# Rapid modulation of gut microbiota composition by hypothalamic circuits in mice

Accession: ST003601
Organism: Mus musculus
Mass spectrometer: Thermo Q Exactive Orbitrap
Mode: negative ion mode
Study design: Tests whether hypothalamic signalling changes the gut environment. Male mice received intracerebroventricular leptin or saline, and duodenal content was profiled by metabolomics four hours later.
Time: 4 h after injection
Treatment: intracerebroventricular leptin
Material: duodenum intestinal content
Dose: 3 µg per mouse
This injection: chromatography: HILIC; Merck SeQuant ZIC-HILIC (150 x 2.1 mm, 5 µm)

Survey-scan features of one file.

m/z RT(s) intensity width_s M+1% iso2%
334.1774 506 4.0e5 16 17 -
144.1042 506 3.7e5 16 - -
188.0936 506 3.6e5 16 - -
778.5642 506 1.7e5 13 - -
211.0941 506 1.7e5 13 - -
571.3463 506 1.6e5 16 - -
238.1298 506 1.4e5 16 - -
186.0726 506 1.4e5 16 - -
279.0838 506 9.2e4 16 - -
390.2037 506 6.7e4 13 - -
217.0181 509 9.7e5 13 - -
180.0168 509 9.4e5 13 - -
248.1145 509 6.2e5 16 10 -
268.0827 509 4.9e5 16 22 -
266.0880 509 4.0e5 22 - -
528.2822 509 3.7e5 19 36 -
90.9811 509 2.9e5 68 - -
146.0293 509 2.6e5 48 - -
91.0283 509 2.1e5 29 - -
220.0832 509 1.6e5 19 - -
255.0724 509 1.6e5 16 - -
324.1931 509 1.5e5 13 - -
140.0115 509 1.2e5 19 - -
593.2286 509 8.8e4 16 - -
302.1721 509 7.7e4 16 - -
833.6079 509 5.6e4 19 - -
440.2517 512 7.7e5 13 - -
237.0256 512 6.8e5 16 - -
486.2931 512 5.7e5 16 27 -
298.1773 512 5.5e5 25 - -
140.9874 512 5.1e5 32 - -
461.2405 512 5.0e5 9 - -
99.0096 512 4.5e5 19 - -
209.0673 512 4.4e5 19 - -
372.2145 512 4.3e5 26 - -
527.3191 512 3.9e5 13 - -
362.1756 512 3.8e5 13 - -
475.2199 512 3.8e5 13 - -
119.0363 512 3.0e5 22 - -
403.2025 512 2.7e5 13 - -
423.2617 512 2.7e5 16 - -
500.3091 512 2.5e5 16 - -
405.2145 512 2.5e5 9 - -
497.0758 512 2.1e5 13 - -
182.9829 512 2.1e5 35 - -
111.0101 512 2.0e5 19 - -
456.2832 512 2.0e5 16 - -
457.2672 512 1.8e5 9 - -
392.1833 512 1.7e5 22 - -
312.1930 512 1.7e5 13 - -
276.0176 512 1.7e5 13 - -
544.2785 512 1.3e5 16 - -
174.0135 512 8.4e4 16 - -
488.2520 512 8.0e4 25 - -
193.0366 512 7.7e4 42 - -
489.2382 512 5.4e4 16 - -
190.0553 512 5.3e4 49 - -
173.0829 512 4.0e4 22 - -
429.2358 515 8.4e5 13 - -
407.2066 515 8.3e5 10 - -
170.9980 515 6.3e5 13 - -
454.2671 515 5.8e5 13 - -
129.0207 515 5.4e5 19 - -
68.9958 515 5.0e5 19 - -
191.0206 515 4.9e5 16 - -
145.0154 515 4.8e5 16 - -
415.2565 515 4.5e5 16 23 -
242.0521 515 3.7e5 13 - -
197.0132 515 3.6e5 16 - -
135.9722 515 2.8e5 19 - -
82.9546 515 2.6e5 13 - -
324.1513 515 2.6e5 10 - -
154.9998 515 2.5e5 42 - -
451.2335 515 2.2e5 16 - -
442.2675 515 2.0e5 25 27 -
112.0530 515 2.0e5 42 - -
147.0311 515 1.6e5 19 - -
528.2382 515 1.6e5 13 - -
435.2280 515 1.5e5 13 - -
213.0081 515 1.5e5 13 - -
528.3031 515 1.2e5 19 - -
130.9312 515 1.1e5 32 - -
128.9609 515 6.8e4 19 - -
172.9589 515 6.6e4 16 - -
542.3193 515 6.1e4 22 - -
84.0096 515 5.5e4 35 - -
137.0256 515 4.8e4 38 - -
194.0833 515 4.7e4 22 - -
287.6119 515 4.7e4 26 - -
166.0156 515 4.5e4 19 - -
182.0468 515 4.4e4 29 - -
173.0577 515 3.8e4 48 - -
235.1092 518 8.9e5 10 - -
227.1407 518 6.5e5 19 17 -
233.0968 518 6.1e5 19 - -
482.2983 518 6.0e5 10 - -
296.6172 518 4.3e5 19 27 -
592.2258 518 3.4e5 22 - -
190.9294 518 2.7e5 16 - -
327.0937 518 2.0e5 13 - -
225.0079 518 1.9e5 10 - -
236.0055 518 1.9e5 16 - -
182.9982 518 1.7e5 52 - -
544.2981 518 1.5e5 16 - -
133.0208 518 1.4e5 19 - -
232.9318 518 1.3e5 29 - -
187.9426 518 1.3e5 16 - -
229.0062 518 1.1e5 48 - -
557.3312 518 1.1e5 22 - -
522.2691 518 1.0e5 13 - -
124.9563 518 9.4e4 39 - -
98.9499 518 8.0e4 36 - -
96.0100 518 7.4e4 19 - -
229.9374 518 7.0e4 22 - -
181.0192 518 6.7e4 16 - -
131.0726 518 5.9e4 29 - -
88.0046 518 4.7e4 62 - -
516.2671 521 8.1e5 10 - -
294.6014 521 7.3e5 13 - -
464.2372 521 5.1e5 13 - -
578.2467 521 3.6e5 16 - -
391.1990 521 3.4e5 10 - -
293.1505 521 2.9e5 10 - -
80.9656 521 2.5e5 25 - -
585.2686 521 1.8e5 13 - -
146.9398 521 9.6e4 32 - -
229.1560 521 8.2e4 25 - -
118.0524 521 7.8e4 52 - -
113.0006 521 5.9e4 32 - -
327.2333 521 5.4e4 32 - -
352.1649 525 9.7e5 10 - -
237.1015 525 7.8e5 16 - -
239.0985 525 2.7e5 13 - -
496.2734 525 2.7e5 16 - -
137.1057 525 2.2e5 26 - -
443.2513 525 2.0e5 32 - -
513.3033 525 1.6e5 22 - -
398.1525 525 1.0e5 29 - -
160.0449 525 9.4e4 81 - -
343.1991 528 6.0e5 13 - -
440.2514 528 4.6e5 13 - -
379.1756 528 4.1e5 36 17 -
413.2406 528 4.0e5 19 - -
500.2723 528 2.3e5 13 - -
500.2524 528 7.0e4 25 - -
393.1908 531 7.9e5 16 14 -
449.2174 531 5.9e5 13 - -
498.2925 531 5.8e5 13 22 -
271.0853 531 5.7e5 16 - -
425.1633 531 3.3e5 13 - -
236.1124 531 3.3e5 13 - -
340.1107 531 2.9e5 10 - -
304.1337 531 2.0e5 19 - -
512.2686 531 1.8e5 35 - -
390.1705 531 1.1e5 29 - -
242.0785 531 8.1e4 13 - -
357.0893 534 8.7e5 23 12 -
181.0727 534 8.1e5 13 - -
283.0784 534 6.3e5 10 - -
192.0346 534 5.3e5 45 - -
193.8162 534 5.2e5 13 - -
453.2124 534 4.7e5 13 - -
508.2541 534 3.9e5 10 - -
472.2778 534 3.2e5 16 - -
198.8091 534 3.0e5 16 - -
207.8374 534 2.8e5 13 - -
245.0071 534 2.7e5 16 - -
228.0107 534 2.7e5 32 - -
211.0021 534 2.5e5 26 - -
205.8403 534 2.4e5 10 - -
389.1867 534 2.4e5 20 - -
196.8120 534 1.9e5 23 - -
185.0231 534 1.7e5 58 - -
394.1755 534 1.3e5 16 - -
203.7997 534 9.5e4 26 - -
223.9006 534 8.6e4 23 - -
174.0467 534 8.0e4 20 - -
386.0863 534 7.5e4 32 - -
166.0651 534 5.8e4 36 - -
149.9988 534 5.4e4 26 - -
72.9433 538 9.7e5 20 - -
269.1086 538 5.3e5 10 - -
308.1382 538 4.5e5 23 - -
194.0137 538 1.4e5 10 - -
187.1097 538 1.4e5 13 - -
247.0043 538 1.0e5 23 - -
273.1649 538 7.5e4 26 - -
465.2120 538 7.4e4 16 - -
139.0049 538 6.2e4 42 - -
566.3474 541 9.1e5 13 - -
330.1673 541 3.5e5 10 - -
362.1393 541 1.8e5 13 - -
411.1480 541 1.6e5 13 - -
657.3261 541 1.6e5 16 - -
473.2613 541 1.4e5 16 - -
375.1714 541 1.3e5 16 - -
328.1881 541 1.2e5 26 - -
637.2770 541 1.0e5 16 - -
204.0308 541 5.7e4 32 - -
428.2517 544 8.3e5 13 - -
